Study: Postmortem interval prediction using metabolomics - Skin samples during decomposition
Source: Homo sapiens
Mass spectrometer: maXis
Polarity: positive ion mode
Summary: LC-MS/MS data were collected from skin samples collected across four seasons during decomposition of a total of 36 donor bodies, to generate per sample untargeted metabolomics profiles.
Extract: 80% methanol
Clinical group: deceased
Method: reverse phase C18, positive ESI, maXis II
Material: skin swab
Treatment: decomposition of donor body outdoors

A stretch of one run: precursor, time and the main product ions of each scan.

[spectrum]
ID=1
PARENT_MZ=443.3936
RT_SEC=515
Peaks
147.1189 [0.68]
150.1389 [0.70]
164.0703 [0.61]
175.1493 [0.61]
195.1661 [0.53]
231.2037 [0.58]
235.1686 [0.79]
237.1592 [0.61]
238.1975 [0.64]
242.1988 [0.66]
265.2070 [0.83]
286.2235 [0.66]
309.2406 [0.56]
309.3160 [0.65]
405.3310 [1.00]
408.3983 [0.52]
423.3694 [0.68]
440.3736 [0.78]

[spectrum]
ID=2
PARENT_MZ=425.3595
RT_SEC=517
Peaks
95.0869 [0.24]
147.1029 [0.19]
173.1195 [0.22]
180.9834 [0.32]
203.1554 [0.16]
218.1673 [0.18]
229.1735 [0.24]
231.1750 [0.16]
237.0654 [0.16]
257.2023 [0.26]
259.2466 [0.16]
269.2018 [0.23]
294.2038 [0.16]
296.2217 [0.26]
347.2989 [0.24]
411.3321 [0.18]
423.2154 [0.25]
425.3548 [1.00]

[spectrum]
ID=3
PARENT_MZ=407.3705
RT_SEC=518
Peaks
104.9671 [0.14]
125.1369 [0.21]
131.0921 [0.18]
161.1357 [0.24]
166.0950 [0.25]
175.1516 [0.21]
179.0680 [0.14]
185.1304 [0.21]
187.1340 [0.20]
191.1509 [0.16]
191.1685 [0.27]
203.1787 [0.16]
204.1809 [0.27]
215.1786 [0.15]
217.1997 [0.17]
298.2519 [0.18]
405.3173 [0.25]
407.3735 [1.00]

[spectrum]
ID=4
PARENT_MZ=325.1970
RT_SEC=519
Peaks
102.0874 [0.12]
107.0888 [0.15]
145.1112 [0.12]
209.0899 [0.12]
233.9039 [0.14]
237.1659 [0.14]
266.2581 [0.11]
284.2491 [0.08]
325.2000 [1.00]

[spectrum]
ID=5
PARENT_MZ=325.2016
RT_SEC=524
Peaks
179.1410 [0.10]
186.1933 [0.10]
205.1223 [0.12]
269.1045 [0.09]
308.0507 [0.08]
325.2063 [1.00]

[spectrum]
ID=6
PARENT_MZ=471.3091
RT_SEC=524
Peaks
157.9905 [0.46]
165.0919 [0.57]
215.1022 [0.62]
215.1272 [0.46]
261.2583 [0.56]
301.2968 [0.82]
308.1699 [0.73]
311.1342 [0.54]
328.2758 [0.43]
337.1261 [0.58]
345.1763 [0.49]
411.2725 [0.65]
453.2753 [0.74]
453.3557 [0.45]
455.3745 [1.00]
468.3832 [0.49]
469.3522 [0.62]
469.3891 [0.49]

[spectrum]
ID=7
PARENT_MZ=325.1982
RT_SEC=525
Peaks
130.1420 [0.06]
137.0596 [0.19]
152.1150 [0.13]
168.0740 [0.13]
175.0258 [0.18]
306.2495 [0.17]
323.2571 [0.13]
325.2010 [1.00]

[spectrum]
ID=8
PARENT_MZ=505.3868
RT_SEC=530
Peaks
98.0630 [0.83]
125.0990 [0.77]
193.0813 [0.56]
321.1500 [0.42]
325.2380 [0.52]
328.3082 [0.70]
333.2113 [0.42]
364.2754 [0.34]
364.9699 [0.14]
366.1187 [0.27]
427.3837 [0.65]
445.3627 [0.34]
467.3520 [0.42]
485.2347 [0.64]
485.3679 [0.65]
503.3415 [1.00]
503.3796 [0.62]
503.4373 [0.53]

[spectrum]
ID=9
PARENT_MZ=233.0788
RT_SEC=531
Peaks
233.0745 [1.00]
233.1354 [0.05]

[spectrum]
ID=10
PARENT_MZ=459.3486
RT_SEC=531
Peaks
93.0675 [0.30]
151.1129 [0.17]
169.1100 [0.11]
175.1408 [0.10]
179.1013 [0.11]
191.1269 [0.06]
220.1818 [0.07]
278.2206 [0.04]
299.1712 [0.11]
409.3558 [0.06]
441.3633 [0.14]
456.4173 [0.10]
459.3458 [1.00]

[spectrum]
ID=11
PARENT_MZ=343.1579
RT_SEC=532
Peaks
105.0343 [0.13]
163.0800 [1.00]
164.0752 [0.12]
341.2389 [0.07]
341.3204 [0.16]
343.1626 [0.07]

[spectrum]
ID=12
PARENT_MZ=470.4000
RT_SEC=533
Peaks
97.0676 [0.07]
108.0825 [0.07]
177.1222 [0.07]
177.1707 [0.07]
193.1063 [0.06]
226.0557 [0.09]
235.2441 [0.06]
275.1358 [0.09]
289.2941 [0.07]
295.2317 [0.09]
351.3088 [0.09]
411.3596 [0.17]
427.3596 [0.06]
429.2348 [0.06]
429.3033 [0.13]
429.3730 [1.00]
430.3865 [0.23]
447.3712 [0.06]

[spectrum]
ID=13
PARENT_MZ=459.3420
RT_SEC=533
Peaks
184.1413 [0.88]
217.1334 [0.98]
251.9896 [0.49]
285.2704 [0.75]
385.2151 [0.54]
400.3624 [1.00]
419.2214 [0.70]
443.3925 [0.46]
457.2666 [0.86]
457.3277 [0.77]

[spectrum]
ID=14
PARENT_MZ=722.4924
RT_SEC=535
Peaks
327.0770 [0.19]
383.1167 [0.17]
439.1999 [0.49]
440.2122 [0.07]
495.1822 [0.09]
495.2614 [0.49]
496.2694 [0.19]
551.3135 [0.37]
552.3268 [0.10]
553.3400 [0.07]
607.3303 [0.13]
607.3945 [0.37]
608.3762 [0.09]
608.4067 [0.08]
663.4454 [1.00]
664.4490 [0.27]
665.4600 [0.15]
685.4270 [0.37]

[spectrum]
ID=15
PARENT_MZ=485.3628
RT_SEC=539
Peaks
91.0412 [0.21]
133.1000 [0.20]
179.1018 [0.16]
184.1101 [0.19]
197.1558 [0.16]
201.0891 [0.30]
204.1152 [0.26]
254.2466 [0.13]
277.1934 [0.12]
277.2319 [0.12]
353.0126 [0.06]
375.2725 [0.05]
404.3978 [0.09]
466.3927 [0.20]
483.3415 [0.12]
485.3658 [1.00]

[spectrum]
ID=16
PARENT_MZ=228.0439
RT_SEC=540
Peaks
94.9584 [0.10]
163.1160 [0.11]
167.1444 [0.05]
182.9665 [0.07]
228.0451 [1.00]

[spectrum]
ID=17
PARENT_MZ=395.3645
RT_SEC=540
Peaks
81.0686 [0.30]
92.0589 [0.17]
119.0812 [0.15]
133.1046 [0.14]
147.1169 [0.14]
149.0420 [0.19]
149.1366 [0.19]
173.1289 [0.24]
199.1519 [0.20]
202.1653 [0.16]
207.1172 [0.16]
209.1222 [0.15]
227.1736 [0.18]
319.2180 [0.16]
337.0867 [0.22]
337.1098 [0.20]
379.3663 [0.16]
395.3669 [1.00]

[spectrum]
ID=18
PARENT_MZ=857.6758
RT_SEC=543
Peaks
109.1070 [0.06]
117.0994 [0.07]
123.1156 [0.04]
162.0863 [0.05]
203.1893 [0.04]
233.1762 [0.06]
253.1696 [0.04]
283.2616 [0.11]
284.2660 [0.19]
307.2519 [0.06]
333.2094 [0.05]
853.7049 [0.12]
854.6426 [0.12]
854.6830 [0.13]
854.7339 [0.09]
855.4901 [0.07]
855.6157 [0.11]
857.6664 [1.00]

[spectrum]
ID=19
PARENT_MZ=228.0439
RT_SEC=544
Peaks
132.8781 [0.02]
200.1262 [0.01]
200.9633 [0.05]
217.2682 [0.03]
228.0450 [1.00]

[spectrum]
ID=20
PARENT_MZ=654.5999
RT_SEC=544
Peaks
161.1360 [0.13]
167.1079 [0.24]
233.1920 [0.13]
262.2326 [0.25]
267.1589 [0.15]
280.2764 [0.21]
337.0366 [0.13]
337.1162 [0.47]
370.1756 [0.13]
411.2988 [0.27]
411.3604 [1.00]
412.3579 [0.65]
618.5673 [0.29]
636.6179 [0.15]
651.4565 [0.14]
651.5117 [0.19]
652.4932 [0.17]
654.5931 [0.70]

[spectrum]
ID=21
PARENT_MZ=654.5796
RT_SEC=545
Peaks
135.1097 [0.13]
158.1219 [0.13]
245.1482 [0.13]
262.2379 [0.12]
268.2554 [0.11]
280.2509 [0.19]
280.3003 [0.14]
337.1075 [1.00]
338.1121 [0.18]
339.1224 [0.12]
379.2369 [0.15]
401.2281 [0.19]
411.3618 [0.52]
413.3676 [0.12]
636.5610 [0.17]
651.1207 [0.13]
652.5478 [0.12]
652.5973 [0.12]

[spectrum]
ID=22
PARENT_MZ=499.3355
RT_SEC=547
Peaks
90.0586 [0.04]
198.1941 [0.04]
202.0890 [0.04]
245.2077 [0.03]
277.1114 [0.04]
291.1894 [0.03]
305.1435 [0.05]
330.3259 [0.04]
398.3218 [0.03]
433.3503 [0.04]
446.4362 [0.06]
479.3608 [0.04]
479.4057 [0.04]
480.3869 [0.05]
496.3889 [0.05]
497.2711 [0.04]
497.4074 [0.13]
499.3369 [1.00]

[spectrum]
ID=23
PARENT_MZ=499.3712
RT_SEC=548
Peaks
99.0448 [0.58]
105.0363 [0.64]
127.0785 [0.61]
134.1026 [0.45]
142.1076 [0.51]
171.1165 [0.60]
195.1332 [0.84]
215.0886 [1.00]
217.1600 [0.47]
221.0439 [0.63]
243.1434 [0.67]
255.2359 [0.47]
256.1263 [0.57]
256.2371 [0.49]
307.2688 [0.49]
425.3605 [0.58]
497.2783 [0.51]
497.3644 [0.54]

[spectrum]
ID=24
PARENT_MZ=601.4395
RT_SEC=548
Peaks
111.0512 [0.07]
124.0913 [0.11]
289.2557 [0.10]
296.1908 [0.09]
317.0896 [0.10]
317.1774 [1.00]
318.1815 [0.12]
319.1873 [0.10]
365.1382 [0.09]
395.3802 [0.10]
397.3332 [0.09]
411.3219 [0.10]
412.3674 [0.07]
413.3709 [0.08]
535.2869 [0.07]
599.4383 [0.12]
599.4863 [0.10]
601.4470 [0.88]

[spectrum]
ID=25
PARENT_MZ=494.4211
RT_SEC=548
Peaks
85.0646 [0.08]
97.0590 [0.07]
99.0254 [0.08]
99.0449 [0.27]
101.0577 [0.07]
102.0652 [0.07]
163.0243 [0.07]
163.0786 [0.17]
164.0386 [0.08]
164.0826 [0.07]
175.1120 [0.20]
193.1223 [1.00]
194.1287 [0.12]
207.1395 [0.07]
209.1532 [0.08]
297.2734 [0.20]
491.3237 [0.07]
492.3631 [0.08]

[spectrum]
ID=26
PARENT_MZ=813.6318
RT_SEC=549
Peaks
117.0895 [0.04]
169.1296 [0.04]
261.1830 [0.04]
283.2530 [0.08]
284.2629 [0.03]
285.2788 [0.05]
307.2615 [0.08]
309.2796 [0.06]
337.0945 [0.11]
499.3029 [0.06]
499.3483 [0.10]
500.3430 [0.07]
529.3484 [0.04]
777.4602 [0.04]
810.6802 [0.07]
811.5319 [0.05]
811.6135 [0.15]
813.6386 [1.00]

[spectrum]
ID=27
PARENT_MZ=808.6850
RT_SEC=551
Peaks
283.2634 [1.00]
284.2677 [0.10]
307.2679 [0.11]
308.2728 [0.05]
806.6599 [0.09]
808.6855 [0.53]

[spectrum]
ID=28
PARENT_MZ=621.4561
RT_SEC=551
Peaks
165.0902 [0.80]
165.1123 [0.71]
170.9673 [0.73]
183.0249 [0.65]
191.1277 [0.63]
201.1504 [0.58]
243.1767 [0.61]
245.9439 [0.76]
252.1589 [0.79]
260.2288 [0.55]
261.1552 [0.55]
266.1763 [0.84]
352.9596 [0.77]
354.2565 [0.76]
523.1694 [0.71]
602.4953 [0.75]
618.4609 [1.00]
619.4327 [0.86]

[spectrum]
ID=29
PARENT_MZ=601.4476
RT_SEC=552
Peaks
109.1032 [0.06]
149.0985 [0.06]
165.0842 [0.05]
210.9925 [0.05]
243.1780 [0.05]
296.1880 [0.06]
315.1514 [0.05]
317.0556 [0.06]
317.1729 [0.97]
318.1740 [0.35]
319.1942 [0.09]
411.2904 [0.06]
411.3671 [0.48]
412.3192 [0.07]
412.3585 [0.12]
413.3762 [0.09]
599.4323 [0.11]
601.4411 [1.00]

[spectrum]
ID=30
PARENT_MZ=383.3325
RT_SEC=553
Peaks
97.0648 [0.23]
137.1389 [0.09]
159.0793 [0.13]
215.1089 [0.10]
243.1709 [0.11]
261.2571 [0.10]
313.1989 [0.11]
380.0966 [0.04]
381.3571 [0.11]
383.3295 [1.00]

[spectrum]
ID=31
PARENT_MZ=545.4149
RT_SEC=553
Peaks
81.0723 [0.12]
199.1727 [0.23]
233.1122 [0.66]
234.1151 [0.12]
235.1184 [0.12]
255.2314 [0.14]
257.1814 [0.15]
261.1386 [0.17]
262.2054 [0.18]
263.1642 [0.14]
285.0357 [0.13]
337.1018 [0.11]
338.1216 [0.12]
491.2959 [0.12]
527.4268 [0.13]
543.4022 [0.12]
543.4387 [0.11]
545.4144 [1.00]

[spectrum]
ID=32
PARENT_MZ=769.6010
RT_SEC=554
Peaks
78.9589 [0.03]
211.1110 [0.04]
229.2027 [0.03]
233.0868 [0.03]
238.1653 [0.03]
283.2733 [0.05]
285.0978 [0.03]
305.1347 [0.03]
307.2622 [0.04]
309.2723 [0.08]
411.3708 [0.06]
548.4850 [0.03]
699.5541 [0.03]
765.6069 [0.04]
766.5287 [0.04]
767.4999 [0.12]
767.5938 [0.39]
769.6050 [1.00]

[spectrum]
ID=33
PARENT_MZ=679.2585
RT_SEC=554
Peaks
177.1775 [0.13]
228.1165 [0.12]
233.0645 [0.15]
239.1595 [0.13]
270.1781 [0.12]
337.0452 [0.14]
337.0896 [0.55]
338.0995 [0.17]
365.0880 [0.13]
365.1375 [1.00]
366.1385 [0.20]
395.3440 [0.12]
411.2434 [0.10]
541.1136 [0.11]
676.4977 [0.11]
676.5516 [0.11]
677.4985 [0.15]
677.5459 [0.22]

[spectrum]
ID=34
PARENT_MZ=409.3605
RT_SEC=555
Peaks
97.1029 [0.71]
121.0791 [0.67]
135.1154 [1.00]
137.1154 [0.60]
163.1483 [0.55]
173.1084 [0.54]
173.1318 [0.59]
175.1463 [0.64]
191.1785 [0.75]
202.1742 [0.54]
207.1095 [0.59]
233.2341 [0.71]
253.1939 [0.71]
269.2274 [0.84]
273.2504 [0.54]
291.2699 [0.69]
392.3434 [0.54]
393.3446 [0.72]

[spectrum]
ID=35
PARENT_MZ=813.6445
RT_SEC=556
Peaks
97.1049 [0.04]
283.2650 [0.13]
284.2521 [0.08]
284.2660 [0.07]
294.1186 [0.04]
337.1140 [0.04]
439.2768 [0.04]
533.3874 [0.04]
601.4373 [0.04]
710.1230 [0.04]
809.5915 [0.07]
809.6401 [0.04]
810.5914 [0.09]
810.6971 [0.09]
811.4003 [0.04]
811.4865 [0.10]
811.6259 [0.38]
813.6384 [1.00]

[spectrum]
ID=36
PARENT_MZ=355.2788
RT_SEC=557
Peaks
113.1019 [0.59]
193.1060 [0.87]
222.0065 [0.54]
233.1105 [0.57]
237.1797 [1.00]
336.3361 [0.34]

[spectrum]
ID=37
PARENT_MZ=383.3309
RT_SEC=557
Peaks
81.0768 [0.06]
111.1222 [0.05]
145.0973 [0.02]
157.1078 [0.03]
167.0901 [0.03]
173.1055 [0.04]
177.1560 [0.03]
201.1303 [0.04]
225.1568 [0.03]
240.1709 [0.03]
247.2499 [0.03]
252.9895 [0.04]
254.9998 [0.02]
326.0194 [0.02]
338.3387 [0.03]
365.3071 [0.04]
381.3440 [0.05]
383.3304 [1.00]

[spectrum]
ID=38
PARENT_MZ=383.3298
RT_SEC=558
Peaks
111.1020 [0.68]
161.1354 [0.66]
165.1659 [0.83]
189.1659 [0.69]
212.1309 [0.76]
213.1633 [0.62]
243.1574 [0.18]
254.2091 [1.00]
271.1227 [0.39]
285.2628 [0.90]
325.2934 [0.73]
338.3568 [0.45]
339.2167 [0.45]
381.1202 [0.75]
381.1889 [0.56]
381.3189 [0.63]
381.3439 [0.62]

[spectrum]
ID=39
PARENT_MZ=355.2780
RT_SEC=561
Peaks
90.0589 [1.00]
207.1320 [0.98]

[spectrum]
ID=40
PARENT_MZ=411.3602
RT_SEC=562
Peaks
155.1140 [0.16]
159.0849 [0.17]
161.0976 [0.36]
172.0588 [0.15]
181.1003 [0.15]
185.1233 [0.17]
188.1290 [0.20]
232.2115 [0.20]
239.1814 [0.15]
249.1967 [0.14]
267.2640 [0.13]
283.2552 [0.15]
329.2918 [0.21]
335.2541 [0.15]
395.2650 [0.17]
409.3078 [0.33]
409.3439 [1.00]
411.3550 [0.91]

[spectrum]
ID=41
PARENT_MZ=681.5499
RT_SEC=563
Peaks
180.1433 [0.07]
241.1903 [0.08]
251.1625 [0.04]
268.1641 [0.04]
307.2654 [0.16]
337.0981 [0.13]
338.1014 [0.11]
340.0536 [0.05]
355.2212 [0.05]
365.0488 [0.07]
365.0865 [0.10]
365.1318 [0.50]
366.1328 [0.12]
383.3586 [0.05]
392.3333 [0.05]
678.5386 [0.05]
679.5517 [1.00]
681.5532 [0.62]

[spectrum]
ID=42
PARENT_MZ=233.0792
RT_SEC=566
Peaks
100.0186 [0.33]
173.1099 [1.00]

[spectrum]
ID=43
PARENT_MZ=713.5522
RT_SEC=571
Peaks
117.0956 [0.34]
173.1194 [0.05]
173.1531 [0.08]
175.1253 [0.06]
181.1134 [0.07]
199.1469 [0.05]
227.1900 [0.06]
233.1673 [0.12]
251.1913 [0.07]
300.2092 [0.05]
429.2899 [0.08]
447.2845 [0.06]
513.3556 [0.06]
621.4105 [0.07]
710.5959 [0.07]
711.5182 [0.09]
711.5771 [0.08]
713.5533 [1.00]

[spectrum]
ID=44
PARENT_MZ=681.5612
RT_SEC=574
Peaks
97.1067 [0.04]
278.2209 [0.04]
284.2714 [0.08]
285.2512 [0.05]
337.0388 [0.05]
337.1023 [0.21]
361.1839 [0.04]
365.1374 [0.44]
366.1435 [0.16]
367.1385 [0.07]
379.2376 [0.06]
401.2130 [0.13]
402.2130 [0.04]
496.2462 [0.04]
678.5292 [0.08]
678.5731 [0.05]
679.5291 [0.14]
681.5619 [1.00]

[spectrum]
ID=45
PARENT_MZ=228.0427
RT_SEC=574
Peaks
211.1008 [1.00]

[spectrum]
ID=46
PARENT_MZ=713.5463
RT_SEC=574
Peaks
117.0784 [0.05]
133.0727 [0.08]
169.1256 [0.06]
187.0269 [0.05]
187.1508 [0.05]
193.1481 [0.05]
227.1898 [0.05]
228.2060 [0.06]
233.1756 [0.08]
323.2382 [0.05]
337.0647 [0.05]
360.2409 [0.06]
365.1392 [0.05]
417.1689 [0.05]
429.2597 [0.06]
563.3840 [0.05]
711.5178 [0.10]
713.5506 [1.00]

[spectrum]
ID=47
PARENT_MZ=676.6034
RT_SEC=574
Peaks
251.1680 [0.05]
283.1763 [0.06]
283.2587 [1.00]
284.2616 [0.27]
297.1781 [0.06]
307.0804 [0.05]
315.2927 [0.05]
337.0915 [0.30]
365.0828 [0.05]
365.1342 [0.66]
366.1442 [0.12]
407.2694 [0.06]
479.2271 [0.05]
639.5488 [0.05]
660.5905 [0.05]
673.4411 [0.05]
674.5059 [0.07]
676.5956 [0.48]

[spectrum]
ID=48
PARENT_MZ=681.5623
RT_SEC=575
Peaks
283.2635 [0.04]
284.2726 [0.02]
297.1717 [0.06]
309.2703 [0.02]
337.1017 [0.22]
338.0351 [0.02]
338.1000 [0.04]
361.2419 [0.03]
365.1374 [0.32]
366.1047 [0.04]
366.1378 [0.11]
379.2387 [0.08]
380.2618 [0.02]
401.2319 [0.03]
663.4469 [0.04]
678.6081 [0.04]
679.5462 [0.19]
681.5621 [1.00]

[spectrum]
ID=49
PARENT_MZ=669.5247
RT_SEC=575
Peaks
175.1364 [0.03]
228.2121 [0.05]
277.0686 [0.04]
279.2261 [0.05]
325.1985 [0.03]
337.0728 [0.03]
365.0214 [0.03]
365.1242 [0.07]
367.1111 [0.04]
411.3371 [0.04]
411.3663 [0.03]
469.3543 [0.04]
546.6130 [0.03]
599.4424 [0.03]
665.5999 [0.04]
666.5589 [0.04]
667.4935 [0.04]
669.5228 [1.00]

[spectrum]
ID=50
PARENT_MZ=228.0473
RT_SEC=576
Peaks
127.1155 [0.25]
149.1285 [1.00]
210.1653 [0.76]

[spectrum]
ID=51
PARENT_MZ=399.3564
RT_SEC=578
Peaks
123.1126 [0.69]
159.0764 [0.56]
163.0764 [1.00]
163.1086 [0.49]
177.0489 [0.51]
199.1407 [0.67]
219.1663 [0.47]
226.1030 [0.47]
229.1714 [0.49]
241.1752 [0.56]
262.1118 [0.49]
263.2709 [0.50]
275.2722 [0.70]
303.2997 [0.78]
304.3055 [0.67]
337.0985 [0.45]
341.3210 [0.70]
397.3908 [0.54]

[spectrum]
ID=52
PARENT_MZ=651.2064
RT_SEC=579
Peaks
129.0576 [0.04]
227.2023 [0.07]
228.1929 [0.04]
283.3014 [0.04]
296.2696 [0.06]
337.0045 [0.04]
337.0535 [0.10]
337.1038 [1.00]
338.0693 [0.05]
338.1057 [0.15]
339.0724 [0.04]
357.2606 [0.04]
649.4770 [0.09]
649.5325 [0.06]

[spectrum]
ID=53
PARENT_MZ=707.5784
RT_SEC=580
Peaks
115.0735 [0.05]
121.1077 [0.05]
177.1234 [0.06]
223.1724 [0.05]
227.1650 [0.07]
227.1986 [0.20]
309.2747 [0.06]
317.2463 [0.05]
349.2263 [0.06]
365.1357 [0.53]
366.1392 [0.19]
367.1372 [0.06]
412.3461 [0.06]
451.3047 [0.05]
569.3892 [0.05]
705.4482 [0.06]
705.5274 [0.05]
707.5720 [1.00]

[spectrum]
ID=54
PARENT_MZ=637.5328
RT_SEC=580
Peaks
181.1146 [0.04]
198.1956 [0.05]
214.1611 [0.06]
215.1647 [0.04]
227.2084 [0.04]
284.2675 [0.04]
309.2739 [0.06]
325.1915 [0.05]
325.2107 [0.04]
334.0958 [0.03]
376.2854 [0.04]
421.3113 [0.03]
577.4130 [0.04]
617.5670 [0.04]
634.5236 [0.04]
635.4540 [0.06]
635.5206 [0.25]
637.5310 [1.00]

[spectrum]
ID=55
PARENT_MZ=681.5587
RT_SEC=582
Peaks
267.0762 [0.02]
283.2602 [0.02]
284.2670 [0.02]
286.2709 [0.02]
337.1060 [0.10]
338.0833 [0.03]
338.1084 [0.05]
343.2199 [0.01]
361.2168 [0.02]
365.1378 [0.26]
366.1330 [0.03]
379.2451 [0.04]
380.2585 [0.02]
401.2364 [0.03]
677.6115 [0.01]
678.6187 [0.02]
679.5289 [0.04]
681.5606 [1.00]

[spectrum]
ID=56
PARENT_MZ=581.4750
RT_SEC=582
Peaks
145.0805 [0.03]
169.0794 [0.02]
219.2071 [0.02]
245.2160 [0.02]
251.0686 [0.02]
253.1815 [0.03]
264.2704 [0.02]
267.1605 [0.02]
280.2632 [0.02]
301.1821 [0.03]
346.2819 [0.02]
539.1865 [0.02]
546.5177 [0.02]
561.5075 [0.02]
562.4761 [0.03]
562.5320 [0.07]
578.5217 [0.03]
581.4784 [1.00]

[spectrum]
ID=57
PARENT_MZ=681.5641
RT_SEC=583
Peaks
203.1269 [0.02]
207.1190 [0.02]
227.1912 [0.03]
261.2031 [0.03]
273.1516 [0.02]
279.1494 [0.02]
284.2746 [0.04]
337.0584 [0.04]
337.1050 [0.11]
338.1216 [0.02]
365.0689 [0.02]
365.1379 [0.28]
366.1423 [0.06]
379.2481 [0.06]
401.1982 [0.02]
677.6422 [0.02]
679.5455 [0.07]
681.5600 [1.00]

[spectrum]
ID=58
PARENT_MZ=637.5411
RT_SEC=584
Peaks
165.1616 [0.03]
176.1352 [0.03]
206.1698 [0.04]
262.2579 [0.06]
283.2717 [0.04]
284.2548 [0.03]
284.2797 [0.03]
315.1882 [0.03]
325.1964 [0.06]
337.1100 [0.05]
355.2498 [0.03]
365.0931 [0.04]
563.3985 [0.03]
619.8499 [0.03]
635.5045 [0.05]
635.5330 [0.08]
635.5752 [0.05]
637.5334 [1.00]

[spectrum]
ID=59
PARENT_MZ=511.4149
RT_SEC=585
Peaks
227.1369 [0.21]
267.2080 [0.07]
275.1772 [0.05]
285.0171 [0.03]
337.1064 [0.07]
461.0640 [0.08]
489.7888 [0.04]
511.4105 [1.00]

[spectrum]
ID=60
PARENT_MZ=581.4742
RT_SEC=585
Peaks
121.1080 [0.03]
217.1968 [0.03]
234.9904 [0.04]
250.2560 [0.03]
262.2480 [0.13]
263.2419 [0.07]
280.2428 [0.06]
411.1943 [0.04]
523.4531 [0.03]
536.1943 [0.03]
562.4258 [0.04]
562.5115 [0.12]
563.4092 [0.04]
563.5084 [0.08]
563.5639 [0.04]
579.3624 [0.05]
579.5382 [0.06]
581.4719 [1.00]

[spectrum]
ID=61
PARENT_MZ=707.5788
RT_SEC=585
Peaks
177.1293 [0.04]
202.0877 [0.04]
207.1429 [0.03]
227.2073 [0.03]
243.1546 [0.03]
295.2571 [0.04]
297.1772 [0.04]
309.2859 [0.05]
310.2791 [0.04]
330.3069 [0.03]
337.1161 [0.04]
365.1364 [0.32]
366.1317 [0.04]
388.3117 [0.03]
389.2725 [0.03]
556.4149 [0.03]
705.5002 [0.03]
707.5770 [1.00]

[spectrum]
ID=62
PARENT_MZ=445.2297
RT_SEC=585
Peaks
273.1465 [0.25]
337.1034 [0.14]
425.3315 [0.24]
443.2997 [0.29]
443.3305 [0.24]
445.2266 [1.00]

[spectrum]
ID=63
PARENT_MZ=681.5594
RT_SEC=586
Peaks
241.1972 [0.03]
285.2711 [0.02]
287.2784 [0.02]
337.1073 [0.23]
338.0950 [0.03]
339.0870 [0.03]
364.9150 [0.03]
365.0663 [0.05]
365.1340 [0.41]
366.1322 [0.13]
379.1356 [0.03]
425.3221 [0.02]
443.3458 [0.03]
611.4437 [0.03]
628.4960 [0.02]
678.5938 [0.02]
679.5524 [0.07]
681.5626 [1.00]

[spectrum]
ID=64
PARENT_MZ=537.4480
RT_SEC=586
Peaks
273.2593 [0.11]
297.2729 [0.07]
329.2954 [0.11]
336.8185 [0.10]
354.8024 [0.12]
408.4022 [0.05]
519.3445 [0.10]
530.3425 [0.03]
535.2378 [0.06]
535.3984 [0.09]
537.4544 [1.00]

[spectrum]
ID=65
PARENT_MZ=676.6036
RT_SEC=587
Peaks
123.1233 [0.06]
165.1111 [0.07]
183.1007 [0.06]
227.2034 [0.08]
283.1519 [0.11]
283.2650 [1.00]
284.2610 [0.14]
337.0508 [0.08]
337.1091 [0.36]
338.1201 [0.09]
349.2147 [0.07]
365.1328 [0.70]
366.0805 [0.07]
366.1515 [0.07]
395.2664 [0.06]
673.4994 [0.07]
674.5195 [0.07]
676.6088 [0.40]

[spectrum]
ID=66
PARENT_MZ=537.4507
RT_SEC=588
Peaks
175.1342 [0.06]
193.1257 [0.15]
194.1299 [0.06]
254.2565 [0.04]
277.0036 [0.06]
323.3330 [0.04]
336.7953 [0.05]
341.0498 [0.05]
345.0513 [0.05]
377.1464 [0.04]
381.7755 [0.04]
477.2202 [0.07]
507.8290 [0.08]
517.4737 [0.03]
520.4728 [0.04]
534.5038 [0.03]
535.4835 [0.06]
537.4458 [1.00]

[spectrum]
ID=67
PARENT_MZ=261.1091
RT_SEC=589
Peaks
220.6959 [1.00]

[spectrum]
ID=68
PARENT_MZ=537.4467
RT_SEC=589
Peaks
135.0839 [0.04]
193.0619 [0.03]
193.1241 [0.03]
215.7989 [0.02]
229.1985 [0.02]
239.1680 [0.05]
261.1095 [0.02]
282.2835 [0.01]
283.2864 [0.02]
337.1038 [0.02]
444.7990 [0.02]
453.7993 [0.02]
507.3015 [0.02]
520.5231 [0.02]
532.7563 [0.02]
535.3638 [0.02]
535.5154 [0.02]
537.4462 [1.00]

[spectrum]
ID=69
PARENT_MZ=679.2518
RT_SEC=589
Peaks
227.2137 [0.04]
283.2628 [0.47]
284.2619 [0.17]
285.2491 [0.04]
337.1104 [0.31]
338.1224 [0.08]
365.0575 [0.05]
365.1357 [1.00]
366.1268 [0.14]
367.1344 [0.07]
592.3550 [0.05]
676.6124 [0.23]
677.4622 [0.07]
677.5303 [0.11]
677.5761 [0.09]
677.6159 [0.08]

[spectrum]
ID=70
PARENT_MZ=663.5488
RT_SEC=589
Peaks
134.0803 [0.07]
177.1342 [0.06]
183.1071 [0.07]
209.1047 [0.05]
225.1122 [0.05]
233.0484 [0.05]
283.2582 [0.05]
293.2074 [0.06]
309.2682 [0.09]
312.2864 [0.05]
337.0926 [0.05]
345.2574 [0.05]
363.2588 [0.13]
381.2587 [0.05]
407.3881 [0.05]
661.4281 [0.07]
661.4982 [0.07]
663.5480 [1.00]

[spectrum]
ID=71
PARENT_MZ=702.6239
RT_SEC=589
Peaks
124.0833 [0.10]
262.1501 [0.08]
283.2793 [0.09]
309.2750 [1.00]
310.2856 [0.19]
314.1678 [0.07]
365.1430 [0.16]
375.2039 [0.07]
389.2386 [0.08]
396.2953 [0.07]
397.3698 [0.07]
427.3802 [0.10]
445.2493 [0.09]
591.3805 [0.07]
661.4329 [0.07]
699.1188 [0.07]
699.4871 [0.07]
700.5097 [0.12]

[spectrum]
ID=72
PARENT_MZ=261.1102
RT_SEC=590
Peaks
160.0739 [0.06]
261.1094 [1.00]

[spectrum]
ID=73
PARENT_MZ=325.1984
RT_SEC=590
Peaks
96.0936 [0.11]
215.8797 [0.09]
261.8955 [0.08]
270.1004 [0.10]
280.8947 [0.21]
325.2001 [1.00]

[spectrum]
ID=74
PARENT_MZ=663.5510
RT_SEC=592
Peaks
103.0459 [0.05]
175.1307 [0.04]
175.1493 [0.03]
233.0668 [0.03]
267.1703 [0.04]
287.2115 [0.04]
363.2590 [0.03]
365.1354 [0.06]
381.3061 [0.04]
412.2805 [0.04]
413.2371 [0.03]
423.1522 [0.03]
504.4457 [0.03]
603.5060 [0.03]
661.5031 [0.05]
661.5357 [0.05]
661.7917 [0.03]
663.5444 [1.00]
